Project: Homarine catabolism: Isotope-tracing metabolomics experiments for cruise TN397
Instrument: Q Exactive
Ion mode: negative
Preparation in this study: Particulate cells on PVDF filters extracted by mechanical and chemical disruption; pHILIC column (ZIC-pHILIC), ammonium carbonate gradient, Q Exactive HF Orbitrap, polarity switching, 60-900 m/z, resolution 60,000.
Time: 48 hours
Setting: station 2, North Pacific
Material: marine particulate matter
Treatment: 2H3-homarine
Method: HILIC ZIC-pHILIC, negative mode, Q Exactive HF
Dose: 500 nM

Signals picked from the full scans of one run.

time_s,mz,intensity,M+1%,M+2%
769,198.053,8.3e4,-,-
769,99.055,5.0e4,-,-
770,210.059,1.5e5,-,-
770,606.074,8.2e4,-,-
771,61.036,1.3e5,-,-
771,94.040,8.3e4,-,-
772,87.008,2.1e5,-,-
772,146.017,1.2e5,-,-
772,155.045,6.1e4,-,-
773,275.125,3.5e5,-,-
773,200.057,8.8e4,-,-
773,109.051,6.4e4,-,-
774,119.024,2.3e5,-,-
774,176.046,9.9e4,-,-
774,123.030,7.4e4,-,-
774,108.044,6.9e4,-,-
774,164.065,6.6e4,-,-
774,165.041,6.1e4,-,-
775,89.013,2.2e5,-,-
775,165.077,1.6e5,-,-
775,151.070,5.2e4,-,-
776,73.016,3.4e5,-,-
776,84.044,7.5e4,-,-
776,96.044,6.4e4,-,-
777,204.089,1.0e5,-,-
777,116.034,9.4e4,-,-
777,230.105,8.8e4,-,-
777,123.067,7.5e4,-,-
777,255.100,7.1e4,-,-
777,147.056,6.8e4,-,-
777,149.054,6.8e4,-,-
777,108.032,6.2e4,-,-
777,228.070,5.2e4,-,-
778,123.055,5.5e5,-,-
778,99.019,4.0e5,-,-
778,76.003,2.3e5,-,-
778,114.019,2.1e5,-,-
778,323.029,1.9e5,-,-
778,183.067,1.3e5,-,-
778,225.089,1.2e5,-,-
778,137.046,1.2e5,-,-
778,159.030,1.1e5,-,-
778,213.089,9.8e4,-,-
778,61.027,8.9e4,-,-
778,399.047,7.7e4,-,-
778,93.028,6.8e4,-,-
778,182.047,6.7e4,-,-
778,112.050,5.5e4,-,-
779,92.049,1.5e5,-,-
779,201.078,1.4e5,-,-
779,203.067,1.4e5,-,-
779,341.109,1.2e5,-,-
779,178.062,1.0e5,-,-
779,193.035,7.8e4,-,-
779,126.019,6.0e4,-,-
779,178.043,5.2e4,-,-
780,61.115,2.8e5,-,-
780,161.083,1.5e5,-,-
780,205.073,9.4e4,-,-
780,176.082,9.4e4,-,-
780,137.071,6.3e4,-,-
780,110.035,4.7e5,-,-
780,173.083,2.1e5,-,-
780,202.073,1.8e5,-,-
780,139.050,1.7e5,-,-
780,123.019,1.5e5,-,-
780,191.093,1.2e5,-,-
780,129.030,9.6e4,-,-
780,119.035,8.8e4,-,-
780,66.017,8.6e4,-,-
780,132.019,8.0e4,-,-
780,199.062,7.5e4,-,-
780,203.057,5.5e4,-,-
780,182.057,5.3e4,-,-
781,177.040,5.2e5,-,-
781,80.024,7.6e4,-,-
781,157.011,7.3e4,-,-
782,240.089,5.8e4,-,-
783,213.074,1.0e5,-,-
783,134.054,6.2e4,-,-
783,92.959,5.7e4,-,-
784,141.030,9.0e4,-,-
784,164.057,6.4e4,-,-
785,61.001,5.0e5,-,-
785,185.083,1.4e5,-,-
785,228.089,1.1e5,-,-
785,115.029,9.7e4,-,-
785,205.159,6.4e4,-,-
786,94.004,1.4e5,-,-
786,135.067,1.4e5,-,-
786,135.030,1.3e5,-,-
786,164.082,1.2e5,-,-
786,95.060,1.1e5,-,-
786,97.003,7.4e4,-,-
786,187.073,6.8e4,-,-
786,237.089,6.4e4,-,-
786,115.050,6.2e4,-,-
786,178.073,5.4e4,-,-
786,144.020,5.1e4,-,-
787,123.055,5.4e5,-,-
787,97.040,4.6e5,-,-
787,69.008,3.2e5,-,-
787,125.035,2.9e5,-,-
787,127.050,1.4e5,-,-
787,139.062,6.5e4,-,-
787,451.123,5.3e4,-,-
787,126.066,5.1e4,-,-
788,86.024,5.4e5,-,-
788,415.146,5.0e5,19,-
788,67.029,2.9e5,-,-
788,137.035,2.4e5,-,-
788,108.056,2.3e5,-,-
788,113.035,2.1e5,-,-
788,146.035,1.9e5,-,-
788,94.029,1.8e5,-,-
788,190.073,1.7e5,-,-
788,104.024,1.5e5,-,-
788,164.046,1.5e5,-,-
788,174.067,1.1e5,-,-
788,158.046,1.1e5,-,-
788,79.029,1.1e5,-,-
788,174.078,1.0e5,-,-
788,122.071,9.9e4,-,-
788,143.035,9.5e4,-,-
788,126.030,9.0e4,-,-
788,115.014,8.6e4,-,-
788,155.035,7.8e4,-,-
788,141.066,6.9e4,-,-
788,119.048,6.7e4,-,-
788,167.057,6.2e4,-,-
788,243.100,6.1e4,-,-
788,122.024,5.6e4,-,-
789,159.067,5.7e5,9,-
789,90.009,5.6e5,-,-
789,111.055,5.3e5,-,-
789,147.067,4.5e5,-,-
789,108.019,4.4e5,-,-
789,186.078,4.4e5,8,-
789,175.062,4.4e5,-,-
789,162.067,4.1e5,-,-
789,177.078,3.7e5,-,-
789,149.046,3.7e5,-,-
789,144.056,3.7e5,-,-
789,189.078,3.6e5,-,-
789,138.066,3.5e5,-,-
789,121.040,3.5e5,-,-
789,116.024,3.3e5,-,-
789,172.062,3.2e5,-,-
789,96.056,3.2e5,-,-
789,89.013,3.2e5,-,-
789,146.071,3.1e5,-,-
789,111.019,2.8e5,-,-
789,135.055,2.6e5,-,-
789,173.046,2.3e5,-,-
789,160.051,2.3e5,-,-
789,134.071,2.3e5,-,-
789,198.078,2.2e5,-,-
789,166.062,2.1e5,-,-
789,119.060,2.0e5,-,-
789,84.019,2.0e5,-,-
789,152.046,2.0e5,-,-
789,140.046,1.8e5,-,-
789,120.019,1.8e5,-,-
789,138.030,1.7e5,-,-
789,100.039,1.7e5,-,-
789,72.992,1.6e5,-,-
789,184.062,1.6e5,-,-
789,216.089,1.6e5,-,-
789,162.078,1.5e5,-,-
789,160.062,1.4e5,-,-
789,72.008,1.3e5,-,-
789,142.040,1.3e5,-,-
789,151.050,1.3e5,-,-
789,200.094,1.3e5,-,-
789,188.057,1.3e5,-,-
789,158.072,1.2e5,-,-
789,210.078,1.2e5,-,-
789,112.039,1.2e5,-,-
789,199.073,1.2e5,-,-
789,151.062,1.1e5,-,-
789,154.061,1.1e5,-,-
789,100.003,1.1e5,-,-
789,169.051,1.1e5,-,-
789,213.089,1.0e5,-,-
789,158.035,9.0e4,-,-
789,180.077,8.9e4,-,-
789,211.074,8.7e4,-,-
789,176.046,8.3e4,-,-
789,242.105,8.1e4,-,-
789,96.019,7.7e4,-,-
789,85.040,7.1e4,-,-
789,162.030,6.7e4,-,-
789,149.082,6.7e4,-,-
789,96.032,6.7e4,-,-
789,232.084,6.2e4,-,-
789,201.089,6.2e4,-,-
789,211.912,6.1e4,-,-
789,226.074,5.7e4,-,-
789,220.084,5.6e4,-,-
789,80.011,5.6e4,-,-
789,229.084,5.5e4,-,-
790,107.024,5.0e5,-,-
790,93.008,4.7e5,-,-
790,65.997,4.4e5,-,-
790,100.984,1.4e5,-,-
790,150.030,1.3e5,-,-
790,229.012,8.6e4,-,-
790,115.006,8.4e4,-,-
790,112.014,6.8e4,-,-
790,228.070,5.3e4,-,-
791,98.024,3.5e5,-,-
791,188.094,8.1e4,-,-
791,239.105,7.3e4,-,-
791,172.051,7.0e4,-,-
791,88.039,6.5e4,-,-
791,165.041,6.3e4,-,-
791,118.003,6.3e4,-,-
791,149.035,5.9e4,-,-
791,123.038,5.8e4,-,-
792,117.045,8.8e4,-,-
793,333.059,3.3e5,-,-
793,196.062,9.2e4,-,-
793,135.038,7.1e4,-,-
793,176.057,6.8e4,-,-
793,171.138,5.3e4,-,-
793,203.093,9.3e4,-,-
793,137.054,7.1e4,-,-
794,82.005,5.5e4,-,-
795,243.018,7.1e4,-,-
796,61.027,9.7e4,-,-
796,170.047,5.3e4,-,-
797,117.020,1.3e5,-,-
798,187.062,2.2e5,-,-
798,107.037,1.3e5,-,-
798,110.024,1.1e5,-,-
798,113.023,7.9e4,-,-
798,164.065,6.4e4,-,-
798,257.939,5.7e4,-,-
801,178.073,7.0e4,-,-
802,261.060,8.3e4,-,-
802,182.012,5.5e4,-,-
803,61.006,5.2e4,-,-
805,61.002,2.1e5,-,-
805,322.045,6.6e4,-,-
806,135.055,1.8e5,-,-
806,147.055,7.2e4,-,-
806,241.084,6.9e4,-,-
806,185.046,6.8e4,-,-
806,121.059,6.1e4,-,-
806,93.020,6.1e4,-,-
806,201.089,5.4e4,-,-
806,122.054,5.2e4,-,-
807,103.003,5.0e5,-,-
807,98.035,1.5e5,-,-
807,101.034,8.4e4,-,-
808,115.003,5.3e5,-,-
808,134.017,3.0e5,-,-
808,89.023,2.1e5,-,-
808,84.019,2.1e5,-,-
808,61.043,5.7e4,-,-
808,228.070,5.4e4,-,-
808,85.003,6.1e4,-,-
808,112.051,5.0e4,-,-
810,110.035,5.0e5,-,-
810,149.054,5.6e4,-,-
811,152.985,6.3e4,-,-
811,88.039,5.2e4,-,-
812,61.005,5.3e4,-,-
812,127.014,5.0e4,-,-
816,110.035,5.6e5,-,-
817,68.024,7.1e4,-,-
817,176.046,7.0e4,-,-
817,255.100,5.6e4,-,-
818,118.040,5.3e5,-,-
818,150.066,4.9e5,8,-
818,156.056,1.3e5,-,-
818,155.035,6.9e4,-,-
818,158.035,6.4e4,-,-
818,176.057,5.8e4,-,-
818,149.035,5.6e4,-,-
818,211.912,5.5e4,-,-
818,229.084,5.2e4,-,-
818,177.041,5.0e4,-,-
818,207.088,5.0e4,-,-
819,180.077,6.0e4,-,-
819,241.084,5.2e4,-,-
819,203.057,5.1e4,-,-
820,138.030,1.4e5,-,-
820,107.037,1.2e5,-,-
820,213.089,1.0e5,-,-
820,116.939,1.0e5,-,-
820,80.024,6.8e4,-,-
820,98.973,5.4e4,-,-
820,182.047,5.2e4,-,-
820,141.030,5.1e4,-,-
820,215.093,5.0e4,-,-
821,109.051,5.6e4,-,-
822,96.044,5.4e4,-,-
823,214.080,8.8e4,-,-
823,129.055,8.0e4,-,-
823,243.100,7.8e4,-,-
823,230.105,6.4e4,-,-
823,125.071,6.3e4,-,-
823,112.051,5.5e4,-,-
823,141.066,5.5e4,-,-
823,168.041,5.4e4,-,-
824,215.074,1.1e5,-,-
824,145.013,6.3e4,-,-
825,138.066,3.3e5,-,-
825,61.001,3.0e5,-,-
825,61.027,1.1e5,-,-
825,93.045,1.0e5,-,-
825,87.019,1.0e5,-,-
825,93.028,8.4e4,-,-
825,214.082,7.8e4,-,-
825,162.030,6.9e4,-,-
825,85.003,6.7e4,-,-
825,115.006,6.5e4,-,-
825,164.057,5.8e4,-,-
825,99.055,5.5e4,-,-
826,289.116,5.2e4,-,-
827,61.043,5.5e4,-,-
828,61.998,1.2e5,-,-
828,289.033,8.3e4,-,-
828,172.976,7.4e4,-,-
829,241.012,1.4e5,-,-
832,84.019,1.8e5,-,-
832,61.037,7.3e4,-,-
832,193.073,6.8e4,-,-
832,199.073,5.4e4,-,-
833,61.001,3.4e5,-,-
833,61.036,1.1e5,-,-
833,107.037,7.9e4,-,-
833,80.011,5.7e4,-,-
834,138.019,1.0e5,-,-
834,175.035,8.1e4,-,-
834,219.036,6.4e4,-,-
834,93.000,5.7e4,-,-
835,93.033,2.9e5,-,-
835,61.027,8.7e4,-,-
835,61.005,7.6e4,-,-
836,75.993,1.4e5,-,-
836,215.033,7.0e4,-,-
837,61.017,4.8e5,-,-
838,82.029,6.0e5,-,-
838,131.035,5.7e5,-,-
838,138.066,2.1e5,-,-
838,98.035,1.4e5,-,-
838,104.024,1.4e5,-,-
839,133.984,5.3e4,-,-
842,90.009,2.7e5,-,-
842,214.081,7.2e4,-,-
847,122.035,2.5e5,-,-
848,134.035,2.4e5,-,-
848,130.040,2.4e5,-,-
848,95.024,1.8e5,-,-
848,133.051,1.7e5,-,-
848,93.008,1.5e5,-,-
848,200.986,8.9e4,-,-
849,105.045,3.6e5,-,-
849,136.051,2.9e5,-,-
849,121.051,2.7e5,-,-
849,148.051,2.7e5,-,-
849,118.040,2.3e5,-,-
849,198.078,8.2e4,-,-
849,173.083,8.1e4,-,-
849,187.062,7.8e4,-,-
849,165.077,6.4e4,-,-
849,164.046,5.6e4,-,-
849,140.046,5.5e4,-,-
849,190.073,5.1e4,-,-
850,156.942,7.6e4,-,-
851,109.040,6.0e5,-,-
851,168.981,2.6e5,-,-
853,61.027,6.9e4,-,-
854,148.961,1.7e5,-,-
855,95.979,2.0e5,-,-
855,259.023,1.8e5,-,-
855,140.965,1.0e5,-,-
857,90.009,1.7e5,-,-
857,147.067,1.1e5,-,-
857,133.040,5.5e4,-,-
857,173.083,5.1e4,-,-
858,87.044,3.5e5,-,-
859,223.046,1.4e5,-,-
859,171.138,6.5e4,-,-
861,76.990,1.3e5,-,-
861,180.957,5.8e4,-,-
861,132.983,1.9e5,-,-
861,143.107,1.6e5,-,-
862,61.002,2.5e5,-,-
862,134.981,6.2e4,-,-
864,102.055,5.1e4,-,-
865,95.979,2.0e5,-,-
869,118.941,4.7e5,-,-
869,152.917,3.7e5,-,-
871,95.951,6.0e5,-,-
871,61.115,4.3e5,-,-
872,100.959,4.9e5,-,-
873,620.851,5.4e5,-,-
